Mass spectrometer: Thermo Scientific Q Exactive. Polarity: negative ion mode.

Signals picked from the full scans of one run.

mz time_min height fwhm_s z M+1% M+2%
944.011 7.79 1.8e5 45 - - -
541.495 7.79 1.7e5 33 - - -
767.334 7.79 1.7e5 20 - - -
437.486 7.80 6.1e5 49 - - -
552.658 7.80 4.5e5 39 - - -
326.487 7.80 2.8e5 48 - - -
697.995 7.80 2.7e5 21 - - -
766.003 7.80 2.1e5 17 - - -
801.338 7.80 2.0e5 13 - - -
461.658 7.80 1.9e5 14 - - -
141.030 7.80 1.6e5 26 - - -
131.035 7.80 1.6e5 47 - - -
140.923 7.80 1.4e5 3 - - -
142.919 7.80 1.3e5 3 - - -
70.927 7.80 1.3e5 3 - - -
819.004 7.80 1.1e5 17 - - -
145.070 7.80 1.1e5 38 - - -
497.658 7.80 7.3e5 48 - - -
606.993 7.81 1.5e5 16 - - -
444.655 7.81 4.6e5 41 - - -
550.661 7.81 2.8e5 31 - - -
116.035 7.81 2.5e5 42 - - -
357.481 7.81 1.3e5 18 - - -
445.987 7.82 4.7e5 46 - - -
659.331 7.82 2.7e5 32 - - -
360.977 7.82 1.8e5 50 - - -
694.999 7.82 1.8e5 18 - - -
768.665 7.82 1.2e5 33 - - -
840.002 7.83 4.0e5 15 - - -
487.493 7.83 3.1e5 49 - - -
657.333 7.83 1.5e5 14 - - -
196.973 7.83 1.3e5 48 - - -
481.988 7.83 3.0e5 38 - - -
695.332 7.84 7.2e5 45 - - -
694.666 7.84 7.3e5 49 - - -
144.030 7.84 4.3e5 36 - - -
783.005 7.84 3.0e5 33 - - -
409.320 7.84 2.9e5 43 - - -
659.996 7.84 2.7e5 17 - - -
692.003 7.84 1.9e5 21 - - -
433.492 7.84 1.9e5 38 - - -
698.660 7.84 1.6e5 33 - - -
781.673 7.84 1.5e5 32 - - -
392.984 7.84 1.3e5 18 - - -
749.001 7.84 1.3e5 10 - - -
518.654 7.85 2.6e5 19 - - -
543.492 7.85 2.3e5 50 - - -
100.040 7.85 1.8e5 37 - - -
676.333 7.85 1.7e5 17 - - -
87.999 7.85 1.4e5 27 - - -
442.658 7.85 1.2e5 13 - - -
103.023 7.85 1.1e5 31 - - -
146.967 7.85 4.6e5 50 - - -
117.019 7.85 3.9e5 58 - - -
838.670 7.85 3.4e5 43 - - -
359.978 7.85 2.8e5 47 - - -
203.042 7.85 1.4e5 27 - - -
876.002 7.85 1.3e5 10 - - -
819.672 7.85 1.2e5 11 - - -
929.005 7.85 1.2e5 7 - - -
890.007 7.85 1.1e5 4 - - -
108.029 7.86 5.5e5 35 - - -
445.321 7.86 5.4e5 43 - - -
304.978 7.86 2.7e5 47 - - -
411.317 7.86 1.9e5 15 - - -
143.028 7.86 1.7e5 20 - - -
194.976 7.86 1.3e5 49 - - -
102.019 7.86 1.3e5 41 - - -
196.064 7.86 1.1e5 36 - - -
488.492 7.86 5.5e5 49 - - -
660.662 7.86 2.0e5 38 - - -
356.482 7.86 1.6e5 6 - - -
463.987 7.87 9.4e5 49 - - -
305.976 7.87 8.1e5 50 - - -
302.981 7.87 5.9e5 50 - - -
332.478 7.87 5.5e5 49 - - -
439.483 7.87 2.4e5 47 - - -
605.662 7.87 2.0e5 28 - - -
782.339 7.87 1.9e5 11 - - -
70.927 7.87 1.3e5 5 - - -
498.990 7.88 9.1e5 49 - - -
498.324 7.88 8.7e5 47 - - -
411.983 7.88 8.1e5 50 - - -
276.479 7.88 4.3e5 48 - - -
785.668 7.88 2.4e5 13 - - -
586.663 7.88 1.6e5 7 - - -
661.328 7.88 1.5e5 15 - - -
623.329 7.88 1.4e5 8 - - -
249.977 7.88 1.3e5 49 - - -
497.991 7.88 1.3e5 12 - - -
585.996 7.88 1.2e5 21 - - -
747.668 7.88 1.1e5 10 - - -
358.980 7.88 8.6e5 49 - - -
641.663 7.88 3.0e5 16 - - -
784.336 7.88 2.8e5 7 - - -
597.493 7.88 2.2e5 50 - - -
604.330 7.88 1.5e5 14 - - -
728.670 7.88 1.2e5 31 - - -
603.664 7.88 1.1e5 35 - - -
307.974 7.89 2.0e5 49 - - -
